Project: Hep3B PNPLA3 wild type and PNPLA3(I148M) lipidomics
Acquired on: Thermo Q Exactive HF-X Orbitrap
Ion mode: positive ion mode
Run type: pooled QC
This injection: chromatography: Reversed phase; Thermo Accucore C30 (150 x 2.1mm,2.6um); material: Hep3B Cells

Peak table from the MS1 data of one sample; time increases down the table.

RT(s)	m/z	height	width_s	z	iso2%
1231	815.7092	5.0e6	5	-	-
1231	905.7567	4.2e6	5	-	-
1231	1769.5585	2.6e6	4	1	-
1231	684.6117	2.5e6	12	-	-
1231	919.7712	1.4e6	7	-	-
1231	992.8592	9.6e5	7	-	-
1232	665.5979	3.7e6	23	-	-
1232	723.6007	2.9e6	17	-	-
1232	718.6458	2.8e6	22	-	-
1232	666.6592	1.8e6	22	-	-
1232	1885.6160	1.3e6	4	-	-
1233	686.6269	8.4e6	25	1	-
1233	999.7778	5.0e6	6	1	46
1233	1861.6183	4.3e6	9	-	-
1233	1823.5985	4.3e6	11	1	102
1233	746.6596	2.2e6	17	-	-
1233	384.3257	2.1e6	12	-	-
1233	658.5098	1.4e6	16	-	-
1233	701.6544	1.2e6	5	-	-
1234	962.8255	4.3e6	5	-	-
1234	1020.8895	3.7e6	3	1	-
1234	1849.6171	3.0e6	5	1	82
1234	993.8617	2.8e6	6	-	-
1234	1019.8759	2.5e6	3	-	-
1234	244.7073	1.7e6	3	-	-
1234	244.7146	1.5e6	3	-	-
1235	1008.8580	6.6e6	5	1	30
1235	1887.6322	6.3e6	6	-	-
1235	935.8046	4.5e6	6	1	-
1235	994.8761	3.1e6	6	-	-
1235	238.4543	1.4e6	4	-	-
1235	238.2104	1.3e6	5	-	-
1235	653.5502	6.1e6	5	1	-
1235	1862.6206	6.0e6	7	1	78
1235	973.7626	5.0e6	5	1	25
1235	961.4835	4.2e6	5	3	-
1235	570.4578	1.9e6	8	-	-
1235	238.2036	1.5e6	9	-	-
1237	931.7741	8.2e6	4	1	-
1237	663.4535	2.5e6	18	-	-
1237	1837.6172	8.0e6	5	1	96
1237	966.8490	4.1e6	5	-	-
1237	214.4622	3.4e6	12	-	-
1238	923.7452	6.3e6	4	-	-
1238	1599.4018	5.9e6	4	-	-
1238	1794.5659	5.8e6	4	-	-
1238	944.8617	5.7e6	6	-	-
1239	943.8444	6.3e6	6	-	-
1240	895.9229	6.9e6	5	-	-
1240	225.6997	5.0e6	6	-	-
1240	225.7065	4.4e6	6	-	-
1240	225.9507	3.3e6	5	-	-
1241	1785.5853	4.8e6	9	1	-
1241	886.7913	3.5e6	7	-	-
1241	302.7887	2.6e6	16	-	-
1241	631.5651	2.2e6	9	-	-
1242	219.4471	3.4e6	6	-	-
1243	884.4478	8.2e6	6	-	-
1243	214.4651	8.1e6	9	-	-
1243	870.2446	5.9e6	5	-	-
1243	932.8302	5.8e6	13	-	-
1243	885.4627	5.1e6	6	3	-
1243	219.1961	4.3e6	6	-	-
1243	219.4525	3.3e6	5	-	-
1243	219.2021	3.2e6	5	-	-
1245	212.6980	3.0e6	6	-	-
1245	212.9433	2.4e6	4	-	-
1245	843.5706	7.5e6	5	-	-
1245	858.0924	7.4e6	5	-	-
1245	844.5628	4.9e6	5	-	-
1245	859.1086	4.0e6	4	-	-
1247	1689.4971	5.7e6	5	-	-
1247	1663.4827	4.3e6	4	-	-
1247	523.4718	5.9e6	5	-	-
1247	1715.5119	4.2e6	5	-	-
1247	206.1938	1.7e6	4	-	-
1248	601.5190	5.1e6	6	-	-
1248	629.5500	4.8e6	11	1	-
1248	881.8057	4.0e6	9	-	-
1248	845.6996	3.6e6	4	-	-
1248	992.8649	3.5e6	8	1	-
1248	606.5538	3.3e6	7	-	-
1248	1030.8810	3.0e6	14	1	-
1249	914.8175	7.5e6	5	1	-
1249	1697.5554	6.5e6	5	1	74
1249	1671.5393	2.7e6	4	1	-
1249	313.3210	1.5e6	9	-	-
1250	1749.5863	7.2e6	4	1	87
1250	1723.5667	6.3e6	6	1	75
1250	575.5029	6.0e6	12	1	-
1250	1775.6007	4.6e6	11	1	83
1250	909.7782	3.0e6	4	-	-
1250	897.7309	2.9e6	9	1	-
1250	933.8326	2.4e6	7	-	-
1250	923.7455	2.2e6	6	-	-
1251	958.8445	4.5e6	5	1	-
1251	1839.6297	3.2e6	7	1	104
1251	1866.6506	2.7e6	5	-	-
1251	949.7597	2.2e6	6	-	-
1251	724.6047	2.1e6	16	-	-
1251	655.5659	2.1e6	10	-	-
1252	888.8009	8.1e6	5	1	-
1252	869.7572	6.7e6	4	-	-
1252	274.2737	2.9e6	22	-	-
1252	963.8373	2.2e6	4	1	-
1253	985.8187	8.0e6	5	1	-
1253	681.5816	3.1e6	4	1	-
1253	1001.7929	2.9e6	4	-	-
1253	1892.6636	2.6e6	4	-	-
1253	1036.8902	2.2e6	4	1	-
1254	862.7854	7.0e6	5	1	-
1254	933.7879	6.6e6	6	1	18
1254	959.8014	5.2e6	6	-	-
1254	972.8576	4.4e6	7	1	-
1254	1815.6248	4.1e6	10	1	90
1254	937.7625	2.8e6	5	1	-
1254	1010.8757	2.7e6	6	-	-
1254	1879.6644	2.4e6	8	1	104
1254	975.7761	2.3e6	4	1	-
1254	570.4574	1.9e6	21	-	-
1254	658.5953	1.5e6	17	-	-
1254	1854.6529	7.3e6	4	1	-
1254	1827.6314	5.8e6	6	1	95
1254	631.5643	2.2e6	9	1	-
1254	963.9044	2.2e6	13	-	-
1254	482.4049	1.7e6	11	-	-
1254	600.4678	1.5e6	10	-	-
1255	1801.6182	6.0e6	6	1	78
1255	1778.6105	2.1e6	12	-	-
1255	874.7882	9.8e5	6	-	-
1256	914.8172	6.3e6	5	-	-
1256	911.7457	4.9e6	6	1	29
1256	891.7176	3.7e6	5	-	-
1256	891.9029	3.4e6	5	-	-
1256	589.5189	2.9e6	8	-	-
1256	1768.5567	2.7e6	4	1	84
1256	898.6359	2.7e6	5	-	-
1256	933.8645	2.6e6	4	-	-
1256	222.7001	1.8e6	5	-	-
1256	700.6070	1.5e6	18	-	-
1256	222.7063	1.2e6	4	-	-
1256	1051.9150	9.3e5	10	-	-
1257	1742.5400	2.6e6	5	1	-
1257	883.0980	2.5e6	5	-	-
1257	884.0889	1.9e6	5	-	-
1257	899.6534	1.5e6	5	-	-
1257	540.4473	1.2e6	11	-	-
1257	680.4802	1.1e6	12	-	-
1258	885.7309	6.2e6	5	1	18
1258	1563.3996	2.6e6	7	1	77
1258	857.4171	2.5e6	5	-	-
1258	872.2825	2.5e6	4	-	-
1258	1589.4188	1.8e6	8	-	-
1258	858.4087	1.7e6	4	-	-
1258	873.2991	1.6e6	4	-	-
1258	216.1963	1.4e6	5	-	-
1258	216.2022	1.2e6	5	-	-
1259	716.6331	5.5e6	5	1	-
1259	1853.6477	4.3e6	11	-	-
1259	563.5031	3.8e6	8	1	-
1259	1717.5298	3.4e6	4	1	-
1259	967.8818	2.7e6	4	-	-
1259	614.4834	1.9e6	9	-	-
1259	725.6875	1.8e6	11	-	-
1259	584.4731	1.3e6	12	-	-
1259	338.3415	1.3e6	12	-	-
1259	218.2114	7.7e5	8	-	-
1260	1685.5556	6.3e6	4	1	87
1260	1011.8330	3.7e6	5	1	33
1260	718.6453	2.5e6	19	1	-
1260	1027.8084	1.1e6	4	-	-
1260	1027.9099	1.1e6	9	-	-
1260	703.6547	9.4e5	14	-	-
1261	894.8112	5.3e6	4	1	-
1261	746.6591	2.5e6	19	-	-
1261	1062.9051	2.3e6	4	-	-
1261	580.5374	2.0e6	8	-	-
1261	234.0970	7.8e5	8	-	-
1262	859.7154	2.5e6	4	1	-
1262	537.4878	1.9e6	7	-	-
1262	438.3786	1.3e6	7	-	-
1262	217.1045	9.5e5	14	-	-
1262	639.5822	8.0e5	6	-	-
1262	723.6012	4.6e6	9	-	-
1262	1001.7924	3.9e6	4	1	-
1262	1036.8905	3.7e6	5	1	-
1262	759.6721	1.7e6	16	-	-
1262	630.6183	1.4e6	4	-	-
1262	707.6033	1.3e6	12	-	-
1262	702.5354	9.8e5	6	-	-
1262	352.2455	9.7e5	14	-	-
1262	290.2689	6.4e5	6	-	-
1263	742.6488	7.8e6	4	1	-
1263	699.6028	3.2e6	57	-	-
1263	729.6575	1.9e6	20	-	-
1263	419.3155	1.7e6	17	-	-
1263	1059.9123	1.4e6	4	-	-
1263	282.2789	1.3e6	10	-	-
1264	1893.6768	3.4e6	4	1	91
1264	994.8779	3.1e6	5	-	-
